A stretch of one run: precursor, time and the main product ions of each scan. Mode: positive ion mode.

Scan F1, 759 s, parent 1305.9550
56.0512   0.018, 60.0826   0.110, 71.0748   0.058, 86.0984   0.396, 98.9862   0.040, 104.1091   0.241, 125.0020   0.238, 184.0763   1.000, 506.3680   0.010, 1305.9536   0.271

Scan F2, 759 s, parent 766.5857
60.0826   0.094, 71.0748   0.053, 81.0718   0.020, 86.0984   0.449, 98.9863   0.028, 104.1090   0.028, 125.0020   0.255, 184.0763   1.000, 625.5258   0.037, 766.5856   0.636

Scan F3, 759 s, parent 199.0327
55.9361   0.082, 74.0983   0.294, 97.0096   0.248, 106.9941   0.355, 125.0047   1.000, 128.9529   0.126, 146.9637   0.142, 148.0208   0.165, 158.0054   0.428, 176.0162   0.397

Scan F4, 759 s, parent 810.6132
56.0513   0.012, 60.0825   0.090, 71.0748   0.035, 86.0984   0.392, 98.9862   0.028, 104.1091   0.024, 125.0020   0.248, 184.0763   1.000, 185.0799   0.018, 810.6117   0.605

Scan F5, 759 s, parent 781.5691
60.0825   0.087, 71.0748   0.058, 86.0984   0.443, 87.1016   0.057, 98.9861   0.035, 125.0020   0.269, 146.9841   0.069, 184.0763   1.000, 185.0798   0.107, 781.5671   0.917

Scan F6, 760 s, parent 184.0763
60.0825   0.117, 72.9390   0.046, 86.0984   0.557, 98.9861   0.042, 113.9659   0.053, 114.9584   0.075, 116.9740   0.115, 125.0020   0.387, 132.9689   0.085, 184.0762   1.000

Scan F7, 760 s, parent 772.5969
56.0512   0.010, 60.0826   0.081, 71.0748   0.042, 86.0984   0.372, 98.9862   0.030, 104.1091   0.029, 125.0020   0.237, 184.0763   1.000, 185.0794   0.011, 772.5959   0.518

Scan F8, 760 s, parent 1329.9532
56.0512   0.018, 60.0825   0.113, 71.0748   0.062, 86.0984   0.419, 98.9862   0.045, 104.1090   0.275, 125.0020   0.235, 146.9841   0.011, 184.0763   1.000, 1329.9526   0.347

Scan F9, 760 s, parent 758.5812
60.0825   0.078, 71.0747   0.030, 86.0984   0.351, 98.9862   0.026, 104.1091   0.028, 125.0019   0.236, 184.0762   1.000, 758.5804   0.641

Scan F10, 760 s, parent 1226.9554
60.0825   0.091, 71.0748   0.049, 86.0984   0.375, 87.1016   0.013, 98.9862   0.040, 104.1090   0.163, 125.0020   0.238, 184.0763   1.000, 185.0798   0.035, 1226.9558   0.363

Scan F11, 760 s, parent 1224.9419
56.0512   0.013, 60.0825   0.089, 71.0748   0.048, 86.0984   0.359, 98.9862   0.037, 104.1090   0.153, 125.0020   0.221, 184.0763   1.000, 1224.9421   0.327

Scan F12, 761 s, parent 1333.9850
56.0512   0.019, 60.0825   0.103, 71.0748   0.065, 86.0984   0.409, 98.9861   0.038, 104.1090   0.247, 125.0019   0.236, 184.0762   1.000, 185.0798   0.024, 1333.9833   0.336

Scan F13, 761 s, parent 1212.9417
56.0511   0.014, 60.0825   0.095, 71.0748   0.049, 86.0984   0.363, 98.9862   0.041, 104.1090   0.161, 125.0020   0.241, 184.0763   1.000, 1212.9423   0.375

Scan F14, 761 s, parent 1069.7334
57.0716   0.042, 60.0825   0.071, 71.0747   0.053, 86.0984   0.249, 104.1091   1.000, 146.9841   0.179, 341.3102   0.087, 487.2868   0.574, 546.3611   0.048, 1069.7327   0.736

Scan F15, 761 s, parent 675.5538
60.0825   0.092, 71.0748   0.030, 86.0984   0.349, 98.9862   0.028, 104.1091   0.027, 125.0020   0.243, 184.0763   1.000, 675.5535   0.488

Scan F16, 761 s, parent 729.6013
56.0511   0.010, 60.0825   0.091, 71.0748   0.030, 86.0984   0.377, 98.9861   0.029, 104.1091   0.030, 125.0020   0.233, 184.0763   1.000, 729.6015   0.537

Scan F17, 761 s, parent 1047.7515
60.0825   0.143, 71.0748   0.045, 86.0984   0.420, 98.9862   0.020, 104.1091   0.850, 125.0020   0.205, 184.0763   1.000, 506.3689   0.039, 524.3801   0.039, 1047.7509   0.774

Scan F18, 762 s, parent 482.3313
57.0717   0.125, 62.0619   0.166, 71.0873   0.092, 85.1031   0.053, 86.0982   0.036, 104.1089   0.047, 310.3155   0.055, 341.3104   0.414, 464.3204   0.296, 482.3304   1.000

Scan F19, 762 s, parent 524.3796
57.0715   0.031, 60.0826   0.150, 71.0749   0.037, 86.0984   0.409, 98.9861   0.022, 104.1091   0.679, 125.0020   0.208, 184.0763   0.744, 506.3656   0.037, 524.3793   1.000

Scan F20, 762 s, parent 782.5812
56.0512   0.010, 60.0825   0.090, 71.0748   0.043, 86.0984   0.393, 98.9863   0.032, 104.1091   0.026, 125.0020   0.250, 184.0763   1.000, 782.5811   0.682

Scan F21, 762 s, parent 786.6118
60.0825   0.086, 71.0748   0.044, 86.0984   0.384, 98.9861   0.029, 104.1090   0.028, 125.0020   0.258, 184.0763   1.000, 185.0798   0.046, 186.0810   0.018, 786.6094   0.583

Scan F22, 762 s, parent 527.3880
60.0826   0.117, 86.0984   0.287, 87.1016   0.120, 104.1091   0.437, 105.1124   0.180, 125.0020   0.115, 184.0763   0.349, 185.0799   0.191, 186.0807   0.232, 527.3882   1.000

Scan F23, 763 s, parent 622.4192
60.0825   0.083, 71.0748   0.032, 81.0718   0.011, 86.0984   0.370, 98.9862   0.019, 104.1090   0.044, 125.0020   0.210, 184.0763   1.000, 622.4171   0.683

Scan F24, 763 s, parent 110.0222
72.9390   0.027, 78.0007   0.084, 87.0060   1.000, 90.9498   0.010, 96.0114   0.147, 99.0146   0.013, 110.0222   0.055

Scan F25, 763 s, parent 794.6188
56.0511   0.012, 60.0825   0.084, 71.0748   0.038, 86.0984   0.379, 98.9861   0.029, 104.1091   0.041, 125.0020   0.253, 184.0763   1.000, 185.0793   0.012, 794.6166   0.558

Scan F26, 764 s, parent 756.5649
60.0826   0.085, 71.0748   0.042, 86.0984   0.418, 98.9862   0.033, 104.1090   0.039, 125.0020   0.246, 184.0763   1.000, 756.5645   0.599

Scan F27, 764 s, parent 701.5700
60.0826   0.071, 71.0749   0.034, 86.0984   0.334, 98.9861   0.028, 104.1091   0.031, 125.0020   0.228, 184.0764   1.000, 701.5699   0.545

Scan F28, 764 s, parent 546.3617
57.0716   0.034, 60.0826   0.029, 71.0748   0.025, 71.0873   0.021, 86.0985   0.130, 104.1091   0.543, 146.9842   0.124, 341.3106   0.083, 487.2871   0.179, 546.3617   1.000

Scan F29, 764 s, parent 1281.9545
56.0512   0.017, 60.0826   0.098, 71.0749   0.048, 86.0984   0.395, 98.9862   0.040, 104.1091   0.230, 125.0020   0.235, 184.0764   1.000, 506.3710   0.010, 1281.9537   0.375

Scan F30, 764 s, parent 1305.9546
56.0512   0.014, 60.0826   0.104, 71.0748   0.060, 86.0984   0.400, 98.9862   0.036, 104.1091   0.253, 125.0020   0.229, 184.0763   1.000, 506.3679   0.011, 1305.9539   0.329

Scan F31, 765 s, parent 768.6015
60.0826   0.086, 71.0748   0.042, 86.0984   0.398, 98.9862   0.034, 104.1091   0.036, 125.0020   0.242, 184.0764   1.000, 185.0802   0.018, 627.5440   0.026, 768.5991   0.604

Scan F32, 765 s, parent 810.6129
56.0512   0.011, 60.0826   0.093, 71.0748   0.051, 86.0984   0.428, 98.9862   0.036, 104.1091   0.028, 125.0020   0.268, 184.0763   1.000, 185.0794   0.015, 810.6120   0.611

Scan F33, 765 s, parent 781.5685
60.0825   0.094, 71.0748   0.057, 86.0984   0.469, 87.1017   0.062, 98.9861   0.035, 125.0020   0.267, 146.9841   0.097, 184.0763   1.000, 185.0800   0.122, 781.5677   0.917

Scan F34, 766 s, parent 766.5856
60.0826   0.094, 67.0561   0.020, 71.0748   0.050, 86.0984   0.428, 98.9862   0.033, 104.1092   0.034, 125.0020   0.253, 184.0764   1.000, 625.5276   0.034, 766.5854   0.570

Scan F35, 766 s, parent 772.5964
60.0826   0.087, 71.0748   0.037, 86.0984   0.406, 98.9862   0.033, 104.1091   0.037, 125.0020   0.245, 184.0763   1.000, 185.0799   0.012, 772.5966   0.574

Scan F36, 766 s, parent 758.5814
60.0826   0.093, 71.0748   0.044, 86.0984   0.440, 98.9862   0.030, 104.1091   0.027, 125.0020   0.271, 184.0764   1.000, 758.5809   0.694

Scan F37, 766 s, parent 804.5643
57.0716   0.047, 60.0826   0.047, 67.0561   0.036, 71.0748   0.059, 86.0984   0.379, 91.0562   0.040, 125.0021   0.134, 146.9841   0.185, 184.0763   0.502, 804.5638   1.000

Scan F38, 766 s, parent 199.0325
74.0983   0.276, 97.0096   0.230, 100.0778   0.093, 106.9940   0.348, 125.0047   1.000, 128.9529   0.109, 146.9637   0.130, 148.0208   0.172, 158.0054   0.444, 176.0162   0.435

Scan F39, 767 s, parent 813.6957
60.0826   0.090, 71.0748   0.041, 86.0984   0.411, 87.1017   0.036, 98.9861   0.033, 104.1091   0.047, 125.0020   0.263, 184.0763   1.000, 185.0798   0.087, 186.0807   0.033

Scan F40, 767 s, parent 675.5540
60.0826   0.079, 71.0748   0.032, 86.0984   0.350, 98.9862   0.024, 104.1091   0.028, 125.0020   0.216, 184.0763   1.000, 675.5535   0.476

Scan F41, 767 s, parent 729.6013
60.0825   0.085, 71.0748   0.033, 86.0984   0.362, 98.9863   0.028, 104.1091   0.034, 125.0020   0.227, 184.0763   1.000, 729.6024   0.594

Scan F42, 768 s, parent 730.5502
60.0825   0.084, 71.0748   0.039, 86.0984   0.371, 87.1017   0.030, 98.9861   0.030, 104.1090   0.033, 125.0020   0.246, 184.0763   1.000, 185.0799   0.086

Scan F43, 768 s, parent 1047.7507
60.0825   0.127, 71.0748   0.060, 86.0984   0.444, 98.9864   0.019, 104.1091   0.806, 125.0020   0.178, 184.0763   1.000, 506.3685   0.042, 524.3801   0.036, 1047.7495   0.699

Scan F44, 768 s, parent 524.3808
57.0715   0.027, 60.0825   0.135, 71.0749   0.045, 86.0984   0.402, 98.9861   0.023, 104.1091   0.720, 125.0020   0.211, 184.0763   0.818, 506.3686   0.031, 524.3792   1.000

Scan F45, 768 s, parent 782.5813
56.0512   0.011, 60.0826   0.085, 71.0748   0.040, 86.0984   0.402, 98.9862   0.034, 104.1091   0.025, 125.0020   0.243, 184.0763   1.000, 782.5810   0.669

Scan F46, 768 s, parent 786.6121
60.0825   0.091, 71.0748   0.045, 86.0984   0.402, 87.1016   0.017, 98.9862   0.029, 104.1090   0.028, 125.0020   0.249, 184.0763   1.000, 185.0798   0.044, 786.6099   0.630

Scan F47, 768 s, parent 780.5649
60.0826   0.092, 71.0748   0.058, 81.0718   0.025, 86.0984   0.442, 98.9861   0.031, 104.1090   0.031, 125.0020   0.242, 146.9840   0.092, 184.0763   1.000, 780.5647   0.862

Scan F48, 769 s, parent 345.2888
57.0716   0.094, 82.0670   0.116, 86.0984   0.272, 112.1016   0.087, 125.0019   0.177, 184.0763   1.000, 250.2567   0.545, 251.2610   0.084, 302.0243   0.075, 336.2827   0.103

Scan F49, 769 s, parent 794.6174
56.0511   0.013, 60.0825   0.091, 71.0748   0.044, 86.0984   0.421, 98.9861   0.032, 104.1090   0.038, 125.0020   0.256, 184.0763   1.000, 185.0799   0.013, 794.6168   0.609

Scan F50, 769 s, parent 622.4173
60.0826   0.094, 71.0749   0.030, 81.0717   0.015, 86.0984   0.382, 98.9863   0.021, 104.1089   0.035, 125.0019   0.247, 184.0763   1.000, 622.4171   0.709

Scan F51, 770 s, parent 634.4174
60.0826   0.088, 71.0748   0.042, 86.0984   0.395, 98.9861   0.024, 104.1091   0.065, 125.0020   0.204, 184.0763   1.000, 634.4169   0.681

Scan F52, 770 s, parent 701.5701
60.0826   0.076, 71.0748   0.034, 86.0984   0.347, 98.9862   0.025, 104.1091   0.029, 125.0020   0.249, 184.0764   1.000, 701.5698   0.508

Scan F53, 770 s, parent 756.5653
56.0512   0.013, 60.0826   0.085, 71.0748   0.047, 86.0984   0.406, 98.9861   0.030, 104.1091   0.044, 125.0020   0.244, 184.0764   1.000, 756.5644   0.634

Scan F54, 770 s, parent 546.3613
57.0717   0.042, 60.0827   0.030, 71.0747   0.025, 71.0874   0.027, 86.0984   0.161, 104.1091   0.589, 146.9841   0.171, 341.3103   0.097, 487.2873   0.205, 546.3613   1.000

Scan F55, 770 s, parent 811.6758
60.0825   0.086, 71.0748   0.046, 86.0984   0.400, 87.1017   0.040, 98.9862   0.038, 104.1090   0.028, 125.0020   0.259, 126.0052   0.011, 184.0763   1.000, 185.0798   0.108

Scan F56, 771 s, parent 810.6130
56.0512   0.012, 60.0825   0.079, 71.0748   0.036, 86.0984   0.407, 98.9861   0.030, 104.1090   0.029, 125.0020   0.261, 184.0763   1.000, 185.0799   0.014, 810.6119   0.598

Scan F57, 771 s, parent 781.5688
60.0825   0.102, 71.0748   0.067, 86.0984   0.485, 87.1017   0.056, 98.9862   0.040, 125.0019   0.283, 146.9840   0.102, 184.0762   1.000, 185.0798   0.126, 781.5673   0.898

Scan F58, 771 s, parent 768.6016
60.0825   0.088, 71.0748   0.042, 86.0984   0.418, 98.9861   0.032, 104.1090   0.038, 125.0019   0.253, 184.0763   1.000, 185.0799   0.016, 627.5428   0.026, 768.5988   0.613

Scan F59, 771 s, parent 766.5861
60.0825   0.085, 71.0748   0.040, 81.0718   0.017, 86.0984   0.424, 98.9862   0.035, 104.1091   0.029, 125.0020   0.241, 184.0763   1.000, 625.5281   0.033, 766.5853   0.647

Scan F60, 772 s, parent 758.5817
60.0825   0.089, 71.0748   0.042, 86.0984   0.390, 98.9862   0.030, 104.1091   0.025, 125.0020   0.247, 184.0763   1.000, 758.5807   0.623

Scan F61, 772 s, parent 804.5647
57.0716   0.042, 60.0826   0.054, 71.0748   0.064, 86.0984   0.408, 91.0562   0.040, 95.0875   0.038, 125.0020   0.156, 146.9841   0.193, 184.0763   0.613, 804.5640   1.000

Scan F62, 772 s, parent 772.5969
60.0825   0.092, 71.0748   0.044, 86.0984   0.410, 98.9863   0.032, 104.1091   0.035, 125.0020   0.239, 184.0763   1.000, 185.0800   0.013, 772.5967   0.583

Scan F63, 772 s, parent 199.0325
74.0983   0.309, 97.0097   0.243, 106.9941   0.350, 125.0047   1.000, 128.9530   0.154, 146.9637   0.189, 148.0209   0.182, 158.0053   0.445, 158.9638   0.113, 176.0163   0.480

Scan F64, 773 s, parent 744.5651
60.0826   0.076, 71.0748   0.044, 81.0718   0.024, 86.0984   0.372, 98.9862   0.030, 104.1090   0.034, 125.0020   0.238, 184.0763   1.000, 603.5428   0.041, 744.5704   0.560

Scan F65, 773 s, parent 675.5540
60.0826   0.086, 71.0748   0.036, 86.0984   0.339, 98.9862   0.029, 104.1091   0.031, 125.0020   0.251, 184.0764   1.000, 675.5537   0.461

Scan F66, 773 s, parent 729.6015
60.0826   0.076, 71.0748   0.036, 86.0984   0.354, 98.9862   0.028, 104.1091   0.037, 125.0020   0.216, 184.0764   1.000, 729.6028   0.540

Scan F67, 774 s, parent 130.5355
56.0511   0.133, 67.9367   0.187, 84.0464   0.892, 84.0828   1.000, 85.0088   0.502, 94.0141   0.144, 97.0098   0.595, 97.0173   0.146, 108.0249   0.532, 120.0260   0.317

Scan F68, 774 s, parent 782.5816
60.0826   0.090, 71.0748   0.043, 86.0984   0.417, 98.9862   0.035, 104.1090   0.029, 125.0020   0.240, 184.0763   1.000, 782.5809   0.688

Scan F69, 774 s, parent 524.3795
57.0716   0.028, 60.0826   0.143, 71.0748   0.048, 71.0873   0.019, 86.0984   0.385, 104.1091   0.699, 125.0020   0.194, 184.0763   0.753, 506.3647   0.023, 524.3794   1.000

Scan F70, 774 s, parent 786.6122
60.0825   0.080, 71.0748   0.043, 86.0984   0.385, 87.1017   0.016, 98.9861   0.029, 104.1089   0.025, 125.0020   0.255, 184.0763   1.000, 185.0797   0.050, 786.6097   0.608

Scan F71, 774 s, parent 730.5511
60.0825   0.082, 71.0748   0.038, 86.0984   0.390, 87.1017   0.033, 98.9861   0.031, 104.1091   0.039, 125.0020   0.254, 184.0763   1.000, 185.0798   0.083

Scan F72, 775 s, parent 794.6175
60.0825   0.089, 71.0748   0.044, 86.0984   0.415, 98.9862   0.033, 104.1091   0.040, 125.0020   0.260, 184.0763   1.000, 794.6170   0.596

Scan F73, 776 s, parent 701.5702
60.0825   0.068, 71.0747   0.027, 86.0983   0.339, 98.9862   0.031, 104.1090   0.026, 125.0019   0.219, 184.0762   1.000, 701.5691   0.506

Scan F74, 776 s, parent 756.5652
60.0825   0.087, 71.0748   0.039, 86.0984   0.400, 98.9861   0.032, 104.1090   0.037, 125.0020   0.246, 184.0762   1.000, 756.5637   0.629

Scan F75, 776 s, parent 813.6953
60.0825   0.094, 71.0748   0.047, 86.0984   0.406, 87.1016   0.037, 98.9861   0.033, 104.1090   0.032, 125.0020   0.269, 184.0763   1.000, 185.0798   0.089, 186.0806   0.033

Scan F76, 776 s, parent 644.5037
57.0716   0.168, 71.0874   0.152, 73.0666   0.037, 85.1031   0.068, 87.0459   0.032, 89.0617   0.385, 133.0882   0.091, 184.0761   0.034, 627.4789   0.061, 644.5045   1.000

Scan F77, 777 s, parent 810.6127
56.0512   0.012, 60.0825   0.088, 71.0748   0.044, 86.0984   0.432, 98.9862   0.031, 104.1090   0.029, 125.0020   0.238, 184.0763   1.000, 185.0799   0.012, 810.6122   0.638

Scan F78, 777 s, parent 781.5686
60.0826   0.096, 71.0748   0.055, 86.0984   0.501, 87.1017   0.055, 98.9861   0.042, 125.0020   0.287, 146.9840   0.106, 184.0763   1.000, 185.0799   0.121, 781.5672   0.979

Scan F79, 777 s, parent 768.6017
60.0826   0.086, 71.0748   0.045, 86.0984   0.435, 98.9862   0.034, 104.1090   0.043, 125.0020   0.271, 184.0763   1.000, 185.0801   0.019, 627.5443   0.024, 768.5991   0.606

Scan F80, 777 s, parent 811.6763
60.0825   0.089, 71.0748   0.043, 86.0984   0.393, 87.1017   0.043, 98.9862   0.043, 104.1091   0.028, 125.0020   0.267, 184.0764   1.000, 185.0800   0.112

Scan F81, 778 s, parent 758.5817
60.0826   0.088, 71.0748   0.040, 86.0984   0.397, 98.9861   0.035, 104.1091   0.027, 125.0020   0.253, 184.0763   1.000, 758.5806   0.487

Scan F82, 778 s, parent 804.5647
57.0717   0.034, 60.0826   0.046, 71.0748   0.057, 86.0984   0.396, 91.0562   0.038, 104.1091   0.033, 125.0020   0.138, 146.9840   0.179, 184.0762   0.564, 804.5635   1.000

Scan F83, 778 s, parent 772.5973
60.0826   0.087, 71.0748   0.041, 86.0984   0.409, 98.9862   0.032, 104.1090   0.034, 125.0020   0.245, 184.0763   1.000, 185.0796   0.016, 772.5967   0.573

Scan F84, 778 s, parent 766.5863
60.0826   0.103, 67.0561   0.018, 71.0748   0.045, 86.0984   0.439, 98.9862   0.034, 104.1090   0.032, 125.0020   0.270, 184.0764   1.000, 625.5257   0.034, 766.5856   0.619

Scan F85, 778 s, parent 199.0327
55.9361   0.125, 74.0983   0.299, 97.0097   0.202, 106.9940   0.342, 125.0047   1.000, 128.9530   0.155, 146.9636   0.180, 148.0208   0.185, 158.0053   0.395, 176.0162   0.367

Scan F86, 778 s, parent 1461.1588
56.0512   0.018, 60.0825   0.088, 71.0748   0.060, 86.0984   0.405, 98.9862   0.051, 104.1090   0.040, 125.0020   0.252, 184.0763   1.000, 185.0795   0.042, 1461.1569   0.193

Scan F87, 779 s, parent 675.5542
60.0826   0.077, 71.0748   0.032, 86.0984   0.359, 98.9862   0.026, 104.1090   0.033, 125.0020   0.234, 184.0763   1.000, 675.5538   0.548

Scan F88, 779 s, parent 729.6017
60.0826   0.084, 71.0748   0.036, 86.0984   0.364, 98.9861   0.023, 104.1091   0.039, 125.0020   0.233, 184.0763   1.000, 729.6025   0.559

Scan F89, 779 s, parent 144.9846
62.9309   0.265, 71.0511   0.056, 81.0354   0.021, 85.0303   0.016, 93.0387   0.024, 99.0461   0.209, 103.9577   0.059, 121.9684   1.000, 127.0414   0.060, 144.9846   0.220

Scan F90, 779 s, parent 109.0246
67.0560   0.051, 74.9995   0.071, 77.0029   0.065, 86.0084   1.000, 87.0060   0.264, 89.0103   0.028, 95.0137   0.075, 96.0110   0.040, 98.0155   0.172, 109.0248   0.084

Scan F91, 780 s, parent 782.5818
56.0512   0.011, 60.0826   0.083, 71.0748   0.043, 86.0984   0.401, 98.9861   0.031, 104.1090   0.023, 125.0020   0.250, 184.0763   1.000, 782.5809   0.721

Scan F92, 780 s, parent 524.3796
57.0716   0.030, 60.0826   0.152, 71.0749   0.039, 86.0984   0.397, 98.9863   0.018, 104.1091   0.706, 125.0020   0.202, 184.0763   0.849, 506.3688   0.030, 524.3792   1.000

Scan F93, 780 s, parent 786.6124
60.0826   0.091, 71.0748   0.041, 86.0984   0.413, 87.1016   0.018, 98.9862   0.031, 104.1091   0.023, 125.0020   0.249, 184.0764   1.000, 185.0799   0.045, 786.6100   0.617

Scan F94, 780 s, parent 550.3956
55.0559   0.022, 60.0826   0.141, 71.0748   0.050, 86.0984   0.442, 98.9861   0.025, 104.1091   0.720, 125.0020   0.220, 184.0763   0.848, 532.3850   0.024, 550.3951   1.000

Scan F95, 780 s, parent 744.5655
60.0826   0.082, 71.0748   0.041, 81.0718   0.025, 86.0984   0.393, 98.9863   0.028, 104.1091   0.034, 125.0020   0.226, 184.0764   1.000, 603.5421   0.041, 744.5708   0.522

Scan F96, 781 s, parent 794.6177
60.0825   0.088, 71.0748   0.050, 86.0984   0.428, 98.9862   0.036, 104.1091   0.039, 125.0020   0.285, 184.0763   1.000, 185.0793   0.014, 794.6171   0.608

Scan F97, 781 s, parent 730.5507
60.0826   0.082, 71.0749   0.035, 86.0984   0.356, 87.1016   0.029, 98.9863   0.027, 104.1091   0.035, 125.0020   0.238, 184.0763   1.000, 185.0799   0.086

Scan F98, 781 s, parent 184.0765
60.0826   0.119, 86.0984   0.497, 113.9659   0.071, 114.9583   0.084, 115.9663   0.069, 116.9741   0.151, 125.0020   0.382, 132.9689   0.088, 161.9722   0.058, 184.0763   1.000

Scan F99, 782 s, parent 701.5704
60.0825   0.078, 71.0748   0.033, 86.0984   0.363, 98.9863   0.024, 104.1091   0.031, 125.0020   0.235, 184.0763   1.000, 701.5698   0.564

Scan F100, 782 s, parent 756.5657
60.0825   0.087, 71.0748   0.047, 86.0984   0.411, 98.9861   0.030, 104.1091   0.035, 125.0020   0.259, 184.0763   1.000, 756.5644   0.642

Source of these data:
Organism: Homo sapiens
Study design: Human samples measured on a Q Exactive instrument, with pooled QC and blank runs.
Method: Q Exactive
Dataset: data grenoble-08-06-2020-blabla
